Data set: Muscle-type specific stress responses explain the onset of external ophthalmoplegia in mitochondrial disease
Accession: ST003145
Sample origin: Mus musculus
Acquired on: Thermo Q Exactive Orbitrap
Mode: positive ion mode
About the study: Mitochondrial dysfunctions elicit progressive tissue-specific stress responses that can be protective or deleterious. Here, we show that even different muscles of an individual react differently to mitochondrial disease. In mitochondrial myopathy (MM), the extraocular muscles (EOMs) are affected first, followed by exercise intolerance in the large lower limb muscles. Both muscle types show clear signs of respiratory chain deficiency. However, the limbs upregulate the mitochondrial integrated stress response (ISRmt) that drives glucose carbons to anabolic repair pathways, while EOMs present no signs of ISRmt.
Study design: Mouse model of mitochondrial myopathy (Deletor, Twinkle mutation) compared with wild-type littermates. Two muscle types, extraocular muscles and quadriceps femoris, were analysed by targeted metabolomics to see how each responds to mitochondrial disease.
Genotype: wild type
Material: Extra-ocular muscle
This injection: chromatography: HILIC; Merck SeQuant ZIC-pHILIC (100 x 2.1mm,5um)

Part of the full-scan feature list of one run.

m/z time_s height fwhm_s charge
372.186 264 8.3e5 12 1
222.170 264 1.7e5 26 -
290.160 264 1.4e5 20 -
203.091 264 1.3e5 15 -
283.042 264 1.2e5 12 -
244.191 264 1.1e5 51 -
121.051 264 1.0e5 9 -
134.060 266 8.1e5 13 1
147.076 266 4.0e5 15 -
182.081 266 1.5e5 37 -
333.334 266 1.4e5 21 -
74.071 266 1.3e5 12 -
715.470 266 1.2e5 42 -
206.081 266 1.1e5 13 -
175.096 266 9.7e4 25 -
212.128 266 9.4e4 43 -
214.107 266 9.3e4 16 -
135.102 266 9.3e4 32 -
166.050 266 9.0e4 26 -
117.066 267 1.8e5 11 -
391.284 267 1.7e5 67 -
327.122 267 1.6e5 14 -
208.133 267 1.4e5 13 -
111.055 267 9.9e4 42 -
185.081 267 9.1e4 23 -
338.342 268 4.2e5 54 -
160.097 268 4.0e5 28 -
178.107 268 2.4e5 14 -
403.237 268 1.9e5 20 -
472.202 268 1.2e5 11 -
246.145 268 1.2e5 37 -
191.128 268 8.2e4 33 -
217.118 269 1.8e5 19 -
136.076 269 1.4e5 21 -
270.315 269 1.3e5 33 -
62.060 269 1.2e5 14 -
200.164 270 5.3e5 30 1
142.086 270 4.6e5 18 -
162.076 270 4.3e5 16 -
202.122 270 2.8e5 22 2
181.053 270 2.3e5 15 -
252.109 270 1.7e5 16 -
129.078 270 1.3e5 13 -
169.086 270 1.3e5 20 -
241.143 270 1.2e5 20 -
176.082 270 9.6e4 14 -
283.140 270 9.4e4 14 -
214.155 270 8.3e4 13 -
59.061 271 1.7e6 14 -
332.331 271 4.5e5 33 -
75.055 271 3.0e5 14 -
145.050 271 2.6e5 12 -
162.113 271 1.6e5 29 -
118.091 271 1.3e5 15 -
169.122 271 1.2e5 32 -
117.055 271 8.4e4 12 -
244.154 273 1.1e6 16 1
249.144 273 7.9e5 14 -
118.123 273 1.8e5 29 -
224.092 273 1.5e5 13 -
92.016 273 1.1e5 14 -
61.040 274 4.2e5 68 -
130.123 274 3.6e5 27 -
58.065 274 2.6e5 6 -
72.044 275 1.2e5 35 -
253.118 275 1.0e5 21 -
85.028 275 1.0e5 25 -
416.212 275 1.0e5 12 -
320.145 275 1.0e5 21 -
333.109 275 8.9e4 15 -
152.071 276 1.5e5 21 -
102.055 276 1.4e5 15 -
175.108 276 1.3e5 33 -
293.116 276 1.1e5 19 -
99.092 276 1.1e5 76 -
113.071 276 9.3e4 14 -
199.169 276 8.8e4 50 -
248.113 276 8.6e4 19 -
250.148 276 8.4e4 11 -
266.139 277 9.7e5 15 1
158.081 277 3.5e5 78 -
196.064 277 1.5e5 21 -
382.179 277 1.3e5 26 -
331.222 277 8.8e4 14 -
221.153 277 8.1e4 40 -
258.074 278 8.5e5 21 1
320.243 278 6.1e5 28 -
181.064 278 2.3e5 19 -
284.331 278 2.0e5 32 -
220.102 278 1.7e5 19 -
211.133 278 1.2e5 58 -
214.099 278 1.2e5 46 -
257.149 278 1.0e5 44 -
69.070 278 8.9e4 15 -
134.027 280 1.3e6 12 1
311.127 280 6.1e5 16 1
323.181 280 4.4e5 23 1
221.116 280 3.5e5 16 -
198.185 280 2.9e5 57 -
137.081 280 2.0e5 16 -
